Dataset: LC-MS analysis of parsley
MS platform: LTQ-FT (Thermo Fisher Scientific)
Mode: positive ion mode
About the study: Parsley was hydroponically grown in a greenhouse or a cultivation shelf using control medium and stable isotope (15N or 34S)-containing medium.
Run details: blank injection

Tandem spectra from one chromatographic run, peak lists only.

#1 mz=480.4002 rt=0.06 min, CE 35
tall [over 30%]: 462.416
medium [10 to 30%]: 337.292,426.298,444.355,461.814,471.084
short [up to 10%]: 287.725,304.212,333.225,343.282,365.317,387.438,391.458,422.034,427.740,436.987,453.473,463.507

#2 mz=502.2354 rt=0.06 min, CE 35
tall [over 30%]: 427.726,483.963

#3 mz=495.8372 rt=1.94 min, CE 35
tall [over 30%]: 406.106,436.936,444.143,486.182

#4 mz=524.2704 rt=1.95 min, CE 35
tall [over 30%]: 271.059,288.291
medium [10 to 30%]: 229.054,237.213,393.445,407.227,419.759,453.176,489.031

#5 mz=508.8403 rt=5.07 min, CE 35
tall [over 30%]: 463.262,467.829
medium [10 to 30%]: 284.324,478.172,493.853,500.096
short [up to 10%]: 297.959,323.127,350.116,419.787,421.315,464.347,481.236,485.518,490.508,491.433,498.182,500.929

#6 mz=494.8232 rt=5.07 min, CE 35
tall [over 30%]: 453.886,485.238
medium [10 to 30%]: 318.175,405.117,432.356,435.304,436.213,450.906,452.539,453.272,459.207,465.350,472.239,476.486,477.546,479.289,482.170
short [up to 10%]: 383.211

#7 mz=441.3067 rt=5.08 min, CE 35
tall [over 30%]: 218.942,367.790,382.147,413.223,423.392
medium [10 to 30%]: 172.848,201.103,213.063,221.081,283.195,301.331,339.269,364.364,369.210,377.395,395.739,400.034,413.954

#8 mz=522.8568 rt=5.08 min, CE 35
tall [over 30%]: 418.797,504.737,505.596,509.065
medium [10 to 30%]: 258.888,286.208,299.172,314.181,315.263,352.928,476.385,478.983,481.873,493.431,494.449,502.035,506.283
short [up to 10%]: 463.351

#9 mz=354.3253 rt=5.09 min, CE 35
tall [over 30%]: 313.288,331.133
short [up to 10%]: 308.298,309.309,310.182,322.330,333.179,336.099,344.957

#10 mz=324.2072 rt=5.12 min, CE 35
tall [over 30%]: 268.167
short [up to 10%]: 212.063

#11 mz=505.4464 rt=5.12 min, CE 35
tall [over 30%]: 255.101,313.238
medium [10 to 30%]: 371.168,447.409,482.429
short [up to 10%]: 233.059,309.675,329.252,365.718,433.444,446.526,459.857,463.742,477.365,496.547

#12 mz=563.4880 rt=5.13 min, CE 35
tall [over 30%]: 255.172,313.325,325.309,545.756
medium [10 to 30%]: 251.279,307.326,310.359,311.926,370.337,371.086,447.413,474.449,485.796,499.339,505.436,534.086,544.724,555.020

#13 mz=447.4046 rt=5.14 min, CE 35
tall [over 30%]: 255.021,313.272,411.377,428.857,429.484
medium [10 to 30%]: 194.983,371.157,393.157,417.084
short [up to 10%]: 175.139,192.865,294.132,330.841,366.423,406.361

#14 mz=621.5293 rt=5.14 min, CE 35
tall [over 30%]: 255.310,313.159,338.725,371.013,576.945,590.759,594.012,603.215
medium [10 to 30%]: 218.164,290.906,311.138,580.122,595.290

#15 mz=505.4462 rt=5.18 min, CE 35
tall [over 30%]: 255.046,312.982
medium [10 to 30%]: 233.142,370.946,464.005,496.337
short [up to 10%]: 158.891,175.037,196.863,299.145,401.279,407.315,417.251,447.126,460.389,461.873,468.927,476.506

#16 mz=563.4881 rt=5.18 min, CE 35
tall [over 30%]: 255.135,313.149,371.167
medium [10 to 30%]: 269.080,324.401,369.451,370.405,446.274,545.490,561.137
short [up to 10%]: 263.274,273.003,355.317,388.881,429.431,483.658,527.331,552.805

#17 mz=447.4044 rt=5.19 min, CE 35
tall [over 30%]: 254.910,313.201,429.383
medium [10 to 30%]: 411.416,427.468
short [up to 10%]: 141.089,175.226,181.010,214.987,362.892,371.207,372.972,386.906,389.270,401.341,402.136,405.245,436.841

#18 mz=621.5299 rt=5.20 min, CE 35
tall [over 30%]: 313.008,355.403,549.652,563.349,579.439,585.659,603.455
medium [10 to 30%]: 251.086,367.378,486.088,560.949

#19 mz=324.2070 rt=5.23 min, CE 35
tall [over 30%]: 268.161
short [up to 10%]: 212.138

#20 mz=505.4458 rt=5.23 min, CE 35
tall [over 30%]: 174.816,255.030,313.088,487.446
medium [10 to 30%]: 311.343,332.054,370.318,371.166,428.353,477.225,479.875,488.250
short [up to 10%]: 161.087,196.877,221.194,232.932,271.873,435.693

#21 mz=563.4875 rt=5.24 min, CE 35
tall [over 30%]: 255.228,313.117
medium [10 to 30%]: 197.101,233.277,312.174,324.703,370.421,371.100,467.236,505.086,516.611,521.325,522.725,543.957,546.737
short [up to 10%]: 367.319,519.742,545.391

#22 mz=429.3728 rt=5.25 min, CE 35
tall [over 30%]: 235.249,393.465,410.417
medium [10 to 30%]: 175.154,189.075,198.964,315.363,317.371,323.380,329.215,341.791,371.097,384.965
short [up to 10%]: 134.990,177.023,241.257,289.232,401.131

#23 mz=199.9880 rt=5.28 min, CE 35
tall [over 30%]: 158.859
short [up to 10%]: 110.988,171.131,172.040,176.955,181.037,182.031

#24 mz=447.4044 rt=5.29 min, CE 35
tall [over 30%]: 255.136,297.353,313.075,411.436,429.501
medium [10 to 30%]: 174.889,195.018,311.133,377.268,389.403,393.257,423.710,430.273,432.019
short [up to 10%]: 176.850,340.409,384.755,421.976

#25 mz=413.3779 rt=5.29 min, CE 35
tall [over 30%]: 395.419
short [up to 10%]: 135.156,149.161,177.053,199.171,201.199,213.212,221.206,227.290,241.105,259.226,273.155,297.297,301.293,311.258,377.450,385.364,394.419

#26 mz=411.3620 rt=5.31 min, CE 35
tall [over 30%]: 393.412
medium [10 to 30%]: 157.050,163.127,213.165,313.331
short [up to 10%]: 159.059,169.028,171.090,175.088,233.053,239.115,243.204,271.173,321.266,327.358,365.276,369.400,370.171

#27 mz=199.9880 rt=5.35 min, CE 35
tall [over 30%]: 158.902
short [up to 10%]: 154.128,171.181,181.212,182.182,182.947

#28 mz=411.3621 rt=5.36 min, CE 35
tall [over 30%]: 393.288
medium [10 to 30%]: 157.004,201.180,239.199,253.075,271.198,353.273,370.103
short [up to 10%]: 122.900,130.975,163.147,172.956,189.091,191.145,197.100,269.230,341.260,375.315

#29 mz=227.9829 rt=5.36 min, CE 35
tall [over 30%]: 186.930
short [up to 10%]: 190.974,200.102,205.184,209.229,210.095

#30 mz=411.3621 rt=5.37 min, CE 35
tall [over 30%]: 205.221,247.111,255.265,287.208,297.213,301.119
medium [10 to 30%]: 144.816,162.153,167.142,177.191,191.094,214.962,219.261,231.265,235.235,241.219,307.348,311.269

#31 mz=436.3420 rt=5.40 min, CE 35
tall [over 30%]: 391.130
short [up to 10%]: 227.240,279.009,286.062,289.174,307.937,331.876,381.857,389.963,395.059,408.335,416.030,417.419

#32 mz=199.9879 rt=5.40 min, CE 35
tall [over 30%]: 158.924
short [up to 10%]: 111.031,156.959,171.122,172.086,176.801,182.039

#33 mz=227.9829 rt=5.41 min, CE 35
tall [over 30%]: 186.870
short [up to 10%]: 164.994,191.238,209.238,210.122

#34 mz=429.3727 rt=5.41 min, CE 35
tall [over 30%]: 411.472
medium [10 to 30%]: 383.312,393.424
short [up to 10%]: 161.158,179.060,205.028,221.172,233.230,235.273,271.306,275.317,289.185,303.234,325.296,331.407,341.010,371.287,397.443

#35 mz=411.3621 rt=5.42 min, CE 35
tall [over 30%]: 393.420
medium [10 to 30%]: 271.225,383.439
short [up to 10%]: 133.044,145.053,156.927,159.014,171.055,173.182,175.182,199.133,225.068,257.255,295.118,313.266,351.378,353.071,370.274

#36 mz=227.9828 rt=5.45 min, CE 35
tall [over 30%]: 186.943
short [up to 10%]: 108.858,191.216,193.165,200.226,209.196,210.107

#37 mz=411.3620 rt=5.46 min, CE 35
tall [over 30%]: 395.462
short [up to 10%]: 144.144,159.097,173.096,187.172,195.029,201.227,231.148,255.257,273.194,286.971,297.243,301.312,329.376,359.183,382.410,385.238,390.808

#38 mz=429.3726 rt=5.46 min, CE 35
tall [over 30%]: 411.353
medium [10 to 30%]: 235.197,393.378
short [up to 10%]: 160.991,171.115,175.137,191.179,216.995,229.200,231.259,238.980,271.283,275.300,323.339,327.381,353.420,383.221,388.723

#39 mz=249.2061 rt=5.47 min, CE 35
tall [over 30%]: 173.040
medium [10 to 30%]: 114.957,231.136
short [up to 10%]: 101.003,116.965,132.942,160.988,174.832,193.216,203.004,204.890,208.001,208.773,221.152

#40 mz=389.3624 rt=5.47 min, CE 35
tall [over 30%]: 255.095,313.048,371.210
medium [10 to 30%]: 197.040,291.330,348.073,372.284,375.163
short [up to 10%]: 187.073,199.032,243.288,247.054,271.234,315.161,329.120,343.074,361.845,370.457

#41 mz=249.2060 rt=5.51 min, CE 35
tall [over 30%]: 114.921,173.037
medium [10 to 30%]: 116.998,175.060,207.935,231.008
short [up to 10%]: 96.980,101.010,154.975,165.186,178.970,189.061,203.120,204.954,213.241,221.234,226.000,234.024

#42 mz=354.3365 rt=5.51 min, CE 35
tall [over 30%]: 326.371
medium [10 to 30%]: 313.311,331.096
short [up to 10%]: 295.064

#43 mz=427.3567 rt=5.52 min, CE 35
tall [over 30%]: 409.466
medium [10 to 30%]: 173.029,315.261,339.321,385.818,391.403,399.430
short [up to 10%]: 133.023,207.170,215.207,221.256,245.186,253.274,269.127,297.214,328.965,367.338,369.252

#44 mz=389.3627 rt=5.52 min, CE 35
tall [over 30%]: 255.222,313.250,370.721,371.357
medium [10 to 30%]: 348.124
short [up to 10%]: 117.053,125.136,195.024,196.924,201.226,211.203,257.996,304.926,316.232,347.311,353.357,372.360,379.457

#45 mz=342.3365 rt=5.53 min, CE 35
tall [over 30%]: 296.363,300.982
medium [10 to 30%]: 300.322
short [up to 10%]: 130.957,132.101,212.965,243.896,251.098,272.226,297.109,298.159,299.030,307.218,319.395,330.870,333.863

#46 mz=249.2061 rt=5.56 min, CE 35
tall [over 30%]: 114.868,173.021
medium [10 to 30%]: 116.938,175.019,202.900,207.953,221.081,231.141
short [up to 10%]: 100.964,160.924,193.026,205.003,207.110,208.822,214.082,219.043,226.022,229.036

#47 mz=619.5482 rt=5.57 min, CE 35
tall [over 30%]: 311.133,341.257,369.281,428.669,511.288,569.615,589.492,591.240,600.871

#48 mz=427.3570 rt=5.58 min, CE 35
tall [over 30%]: 159.024,235.285,297.357,343.239,367.194,381.345,386.079,391.449
medium [10 to 30%]: 150.967,184.843,191.108,239.092,245.017,259.258,287.287,301.338,327.220,369.435

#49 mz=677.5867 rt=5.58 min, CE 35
tall [over 30%]: 292.691,310.826,369.065,369.729,519.254,555.249,636.365,658.823,659.629

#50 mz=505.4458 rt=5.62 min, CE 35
tall [over 30%]: 313.166
medium [10 to 30%]: 255.021,282.298,447.480,461.077
short [up to 10%]: 157.081,464.195,464.935,481.963

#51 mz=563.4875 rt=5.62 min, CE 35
tall [over 30%]: 254.901,313.185,371.230,548.759
medium [10 to 30%]: 251.253,271.260,297.252,307.986,311.239,312.160,321.351,372.078,433.400,509.349,545.883
short [up to 10%]: 324.322

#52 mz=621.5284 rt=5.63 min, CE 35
tall [over 30%]: 254.938,313.018,370.893
medium [10 to 30%]: 251.270,447.177

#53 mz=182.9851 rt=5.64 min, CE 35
tall [over 30%]: 141.833
short [up to 10%]: 159.785,165.057

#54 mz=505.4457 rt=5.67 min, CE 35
tall [over 30%]: 313.194
medium [10 to 30%]: 255.301,311.215,371.119,389.400,463.678
short [up to 10%]: 197.162,222.207,266.756,282.273,299.017,361.688,487.397

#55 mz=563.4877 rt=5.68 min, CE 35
tall [over 30%]: 255.150,313.178,371.124,447.427,541.276,545.194
medium [10 to 30%]: 235.265,312.270,327.260,370.116,452.538,521.477,538.275

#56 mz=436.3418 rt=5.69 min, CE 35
tall [over 30%]: 391.031,392.081
medium [10 to 30%]: 419.260
short [up to 10%]: 177.164,180.135,183.218,185.165,240.056,243.008,245.145,263.032,269.327,283.246,395.274,409.281,420.256,428.498

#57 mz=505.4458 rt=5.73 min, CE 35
tall [over 30%]: 254.887,311.294,312.794,460.358,487.398
medium [10 to 30%]: 269.203,347.208,371.367,431.849,459.162,481.550
short [up to 10%]: 428.298

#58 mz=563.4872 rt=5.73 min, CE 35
tall [over 30%]: 311.104,313.044,371.414
medium [10 to 30%]: 220.937,255.078,289.136,291.041,304.671,370.290,484.878,527.578,532.882,535.164,544.689,545.559,546.964,561.544

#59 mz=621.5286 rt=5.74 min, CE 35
tall [over 30%]: 254.933,313.149
medium [10 to 30%]: 268.260,311.226,617.053

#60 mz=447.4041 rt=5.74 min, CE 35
tall [over 30%]: 255.126,429.228
medium [10 to 30%]: 197.016,232.954,253.159,289.031,360.996,373.046,375.036,389.433,393.377,406.369,423.193,428.414
short [up to 10%]: 282.949,291.329,386.239,429.942

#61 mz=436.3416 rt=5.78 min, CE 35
tall [over 30%]: 391.197
short [up to 10%]: 133.013,185.999,260.789,279.073,324.689,363.823,395.336,419.124

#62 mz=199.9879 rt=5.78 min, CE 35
tall [over 30%]: 158.811
short [up to 10%]: 83.063,182.052

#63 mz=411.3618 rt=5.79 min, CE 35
tall [over 30%]: 157.055,393.481
medium [10 to 30%]: 163.157,174.974,271.226,365.450,369.390,370.221
short [up to 10%]: 137.037,142.000,147.038,158.962,197.083,215.153,243.216,267.184,327.367,351.039

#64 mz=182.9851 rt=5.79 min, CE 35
tall [over 30%]: 141.818
short [up to 10%]: 159.751,165.099

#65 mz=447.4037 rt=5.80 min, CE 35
tall [over 30%]: 254.932,313.208,429.372
medium [10 to 30%]: 309.086,327.293,402.014,411.348,444.799
short [up to 10%]: 155.033,237.133,293.074,359.660,367.096,371.270,403.155,431.223

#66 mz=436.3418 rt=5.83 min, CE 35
tall [over 30%]: 391.164
short [up to 10%]: 150.879,204.098,240.024,260.002,275.204,277.280,278.977,331.323,337.217,383.079,389.227,390.328,394.764,395.404,406.333,417.698,418.413

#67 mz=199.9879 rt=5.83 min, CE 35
tall [over 30%]: 158.920
short [up to 10%]: 83.939,182.093

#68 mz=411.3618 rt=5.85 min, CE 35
tall [over 30%]: 393.425
medium [10 to 30%]: 161.129,383.389
short [up to 10%]: 119.025,142.999,163.183,173.150,175.066,177.109,187.154,210.969,213.002,243.187,253.290,368.237,369.863,375.361,388.470

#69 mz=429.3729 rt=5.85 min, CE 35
tall [over 30%]: 411.304
medium [10 to 30%]: 289.120
short [up to 10%]: 197.165,201.113,235.067,239.111,247.283,261.221,271.270,278.266,284.937,299.331,313.294,315.237,341.248,371.349,383.467,412.151

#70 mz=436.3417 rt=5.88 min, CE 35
tall [over 30%]: 391.190
medium [10 to 30%]: 390.448
short [up to 10%]: 227.119,243.839,250.795,254.152,263.302,283.261,301.353,315.311,323.288,344.393,372.999,377.970,395.040,413.862,418.304,423.774

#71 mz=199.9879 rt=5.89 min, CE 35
tall [over 30%]: 158.850
short [up to 10%]: 171.080,172.048,182.048

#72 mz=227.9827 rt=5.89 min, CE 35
tall [over 30%]: 186.846
short [up to 10%]: 191.117,200.193,209.180,210.238,211.165

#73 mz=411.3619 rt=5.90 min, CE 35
tall [over 30%]: 133.035,135.118,147.062,149.112,157.176,158.982,170.997,173.005,175.131,215.199,229.292,239.271,243.221,369.402,370.290,378.848,383.117,392.893

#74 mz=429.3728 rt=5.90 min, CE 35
tall [over 30%]: 411.481
medium [10 to 30%]: 175.086,289.273,331.279,393.435,410.496
short [up to 10%]: 147.084,162.974,201.178,221.209,239.221,243.170,313.176,340.827,351.316,367.380,371.408,385.136
